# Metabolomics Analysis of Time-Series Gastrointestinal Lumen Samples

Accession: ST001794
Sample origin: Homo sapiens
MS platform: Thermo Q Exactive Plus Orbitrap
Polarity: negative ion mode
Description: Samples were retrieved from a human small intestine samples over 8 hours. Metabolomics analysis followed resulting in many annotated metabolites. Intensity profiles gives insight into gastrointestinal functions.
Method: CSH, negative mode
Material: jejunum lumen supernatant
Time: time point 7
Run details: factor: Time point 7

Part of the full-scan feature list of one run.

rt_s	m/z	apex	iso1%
527	227.2007	1.2e5	-
527	116.0239	6.8e4	-
528	344.9295	2.2e5	-
528	492.3606	2.2e5	-
528	434.3368	1.8e5	-
528	188.9704	1.3e5	-
528	486.8984	1.2e5	-
528	373.0457	7.2e4	-
528	334.1057	6.9e4	-
528	705.5512	6.7e4	-
528	154.9947	6.7e4	-
529	116.9709	3.1e5	-
529	809.6439	1.9e5	-
529	482.3320	1.2e5	-
529	135.0342	2.4e5	-
529	463.0107	7.0e4	-
529	450.3136	6.9e4	-
529	224.0220	6.8e4	-
530	211.2257	1.8e5	-
530	248.9962	1.3e5	-
530	232.9644	7.1e4	-
530	777.5906	6.9e4	-
530	226.0897	1.5e5	-
530	382.9144	1.5e5	-
530	192.9572	1.2e5	-
531	137.0260	2.4e5	-
531	391.2732	1.1e5	-
531	129.0906	6.9e4	-
532	316.9833	1.5e5	-
532	233.1538	6.6e4	-
532	300.9112	6.7e4	-
533	176.9824	1.9e5	-
533	213.0890	1.7e5	-
533	370.2433	1.2e5	-
533	127.0360	6.8e4	-
534	379.2675	1.5e5	-
534	383.1734	1.1e5	-
534	795.5931	6.6e4	-
534	215.0670	7.6e4	-
534	215.0815	1.3e5	-
534	463.0108	1.3e5	-
535	136.9896	6.9e4	-
536	212.0550	4.1e5	-
536	212.0454	1.8e5	-
536	494.9193	1.1e5	-
536	469.0277	1.6e5	-
536	256.9561	1.1e5	-
536	146.0232	1.1e5	-
537	212.0960	2.3e5	-
537	212.0375	7.8e4	-
537	226.0534	6.9e4	-
537	211.2266	2.4e5	-
537	213.0890	1.7e5	-
538	135.0343	2.7e5	-
539	394.2619	1.1e5	-
539	820.6407	6.7e4	-
540	420.3219	1.2e5	-
540	427.0169	1.1e5	-
540	212.0993	2.1e5	-
541	311.1677	2.0e5	-
541	877.6669	1.8e5	-
541	322.8930	7.1e4	-
541	370.8675	1.1e5	-
541	129.0905	6.9e4	-
542	163.1114	2.2e5	-
542	820.6412	1.2e5	-
542	212.0482	2.1e5	-
542	374.0127	1.2e5	-
542	483.3262	1.1e5	-
542	348.9649	1.3e5	-
543	116.9270	1.6e5	-
543	159.1012	1.1e5	-
543	270.9743	7.0e4	-
544	819.6384	1.6e5	-
544	482.9846	1.3e5	-
544	212.9264	3.4e5	-
544	211.2263	3.2e5	-
544	141.0454	2.2e5	-
544	213.1329	1.6e5	-
544	215.0812	6.6e4	-
544	362.9808	7.1e4	-
545	160.9724	7.3e4	-
546	440.9480	1.5e5	-
546	135.0342	2.7e5	-
547	212.0926	4.3e5	-
547	218.9625	1.0e5	-
547	374.8933	7.2e4	-
547	426.9320	2.2e5	-
547	176.9824	1.8e5	-
547	777.5910	1.4e5	-
547	277.0273	1.2e5	-
547	507.3724	1.6e5	-
547	508.9841	7.2e4	-
547	158.9703	6.7e4	-
548	212.1264	6.6e5	-
548	215.0805	7.8e4	-
548	332.9943	7.3e4	-
548	278.9380	7.2e4	-
548	154.9947	6.6e4	-
548	232.9782	1.4e5	-
550	213.1359	1.5e5	-
550	220.0192	1.1e5	-
550	171.1377	2.1e5	-
550	434.3370	1.5e5	-
550	217.0380	1.2e5	-
551	508.9351	1.4e5	-
551	212.0993	2.2e5	-
551	239.0948	1.1e5	-
552	140.9849	2.5e5	-
552	820.6403	1.3e5	-
552	418.9118	1.2e5	-
552	262.9263	1.2e5	-
552	418.9660	6.7e4	-
552	116.0239	6.7e4	-
552	394.2616	1.5e5	-
553	135.0342	2.5e5	-
553	310.9012	1.5e5	-
553	420.3217	7.5e4	-
553	494.9195	1.1e5	-
554	211.0661	1.2e5	-
554	157.0105	7.4e4	-
555	211.2264	2.7e5	-
555	212.1026	1.4e5	-
555	370.8675	1.1e5	-
555	141.0091	1.9e5	-
555	633.6536	1.3e5	-
555	215.0812	1.2e5	-
556	619.4601	1.2e5	-
556	522.9994	6.6e4	-
556	217.0381	1.1e5	-
557	137.0260	2.2e5	-
557	398.9856	1.6e5	-
557	486.8987	1.2e5	-
557	196.0238	1.2e5	-
557	297.9969	6.8e4	-
557	482.9849	7.3e4	-
558	266.9623	9.8e4	-
558	482.3313	7.0e4	-
558	239.0949	6.7e4	-
558	227.2007	1.2e5	-
558	274.9708	1.1e5	-
558	154.9947	7.2e4	-
559	135.0342	2.6e5	-
559	214.1266	6.8e4	-
559	269.0874	1.7e5	-
559	143.9898	8.4e4	-
560	139.0055	3.7e5	-
560	633.6545	1.0e5	-
561	212.0960	2.7e5	-
561	445.2201	1.8e5	-
561	212.0481	1.8e5	-
561	213.0189	1.4e5	-
562	316.1031	1.9e5	-
562	256.0820	1.3e5	-
562	795.5938	1.1e5	-
562	332.2698	7.2e4	-
562	300.9113	1.4e5	-
562	394.2869	1.2e5	-
562	405.3025	6.9e4	-
563	348.9647	1.3e5	-
563	394.2618	1.3e5	-
565	383.1737	1.3e5	-
565	232.9644	7.2e4	-
565	135.0342	2.4e5	-
565	819.6381	2.0e5	-
565	188.9703	1.7e5	-
565	292.0099	1.3e5	-
566	288.0299	1.8e5	-
566	363.2564	1.3e5	-
566	137.0259	2.3e5	-
566	141.0450	2.0e5	-
566	213.1327	1.7e5	-
566	482.3317	1.1e5	-
566	212.0409	9.0e4	-
566	334.1057	7.2e4	-
566	129.0541	6.6e4	-
567	426.9320	2.0e5	-
567	220.0191	1.3e5	-
567	239.0949	7.4e4	-
567	138.0181	7.4e4	-
567	159.1012	6.7e4	-
567	213.1349	1.6e5	-
568	116.9709	3.0e5	-
568	507.3742	1.6e5	-
568	439.2823	1.5e5	-
568	227.2007	7.6e4	-
568	127.0361	6.8e4	-
568	141.0088	2.0e5	-
568	166.9822	7.4e4	-
568	274.9709	7.2e4	-
569	137.0259	2.3e5	-
569	256.9561	7.4e4	-
570	358.9451	2.7e5	-
570	492.3605	2.6e5	-
570	141.0463	2.5e5	-
570	213.0143	1.4e5	-
570	420.3216	1.2e5	-
570	387.0616	7.3e4	-
570	352.9768	1.4e5	-
571	248.9961	1.3e5	-
